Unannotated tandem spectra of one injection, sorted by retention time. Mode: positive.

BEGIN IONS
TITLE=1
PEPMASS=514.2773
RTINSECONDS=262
187.1079 100
188.1107 15
197.1269 21
199.1809 28
215.1382 27
227.1754 11
254.1255 10
300.1909 18
310.2132 15
384.2340 10
END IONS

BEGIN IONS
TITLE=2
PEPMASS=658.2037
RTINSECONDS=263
249.1596 29
271.0605 45
373.2065 14
415.1820 14
456.3163 23
510.7906 14
519.7940 100
520.2953 45
520.7985 20
624.4051 22
END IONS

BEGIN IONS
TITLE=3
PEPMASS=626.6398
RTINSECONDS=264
169.1335 9
185.1294 6
197.1288 31
232.1297 9
271.0597 9
329.1815 100
330.1844 22
442.2637 12
519.7957 8
520.2963 9
END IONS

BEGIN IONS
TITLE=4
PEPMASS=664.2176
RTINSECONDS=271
227.1020 29
356.1446 34
455.2122 24
467.7326 32
518.2337 27
524.2737 26
598.7856 22
607.2955 100
607.7964 75
608.2980 25
END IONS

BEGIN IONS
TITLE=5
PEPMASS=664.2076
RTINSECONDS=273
356.1448 33
374.8697 20
455.2116 26
467.7348 20
518.2348 21
524.2766 32
598.2910 27
607.2945 100
607.7953 58
608.2966 22
END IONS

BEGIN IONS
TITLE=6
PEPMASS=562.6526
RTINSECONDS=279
187.1080 100
188.1107 8
201.1231 10
217.1344 6
229.1184 32
245.1295 9
330.1809 6
334.1758 34
335.1799 11
376.1858 10
END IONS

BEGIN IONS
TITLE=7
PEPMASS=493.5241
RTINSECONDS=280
226.1181 12
231.1702 37
235.1438 100
236.1462 16
243.1438 11
249.1231 20
259.0914 8
263.1387 63
264.1423 10
277.1175 13
END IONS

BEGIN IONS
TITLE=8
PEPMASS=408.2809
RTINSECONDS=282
166.0867 31
197.1287 17
198.1134 14
225.1228 33
243.1336 100
244.1387 13
279.1696 55
280.1724 15
345.1804 16
391.1869 14
END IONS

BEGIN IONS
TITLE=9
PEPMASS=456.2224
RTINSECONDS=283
187.1442 52
197.1286 73
215.1388 38
282.1802 36
286.1519 59
292.6797 100
293.1797 50
295.0602 57
416.2599 31
421.2558 34
END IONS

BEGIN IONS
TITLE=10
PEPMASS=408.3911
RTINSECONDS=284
166.0863 23
197.1281 23
198.1120 12
225.1236 22
232.0964 16
243.1339 100
244.1383 13
279.1696 65
345.1797 16
391.1841 17
END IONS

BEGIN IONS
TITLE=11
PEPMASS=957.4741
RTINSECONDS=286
276.1180 33
313.1500 24
375.1865 14
412.2176 23
540.2766 20
687.3293 100
688.3314 32
785.3755 21
898.4623 15
957.4849 19
END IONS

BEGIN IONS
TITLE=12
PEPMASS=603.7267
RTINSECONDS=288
169.0975 6
219.1494 23
244.1293 100
245.1323 14
247.1439 40
248.1475 6
357.2116 13
360.2271 8
542.2864 5
550.2735 6
END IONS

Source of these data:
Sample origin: Sorangium cellulosum
Instrument: maXis 4G
Preparation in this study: Culture extracts (pools of three biological replicates) and medium blank extracts; LC-MS on maXis 4G qTOF, auto-MS2 versus SPL-MS2 acquisition.
Extract: culture extract
Strain: So ceGT47
Method: auto-MS2
Medium: A medium
Project: Sorangium cellulosum So ce38 and So ceGT47, various media, auto-MS2 and SPL-MS2
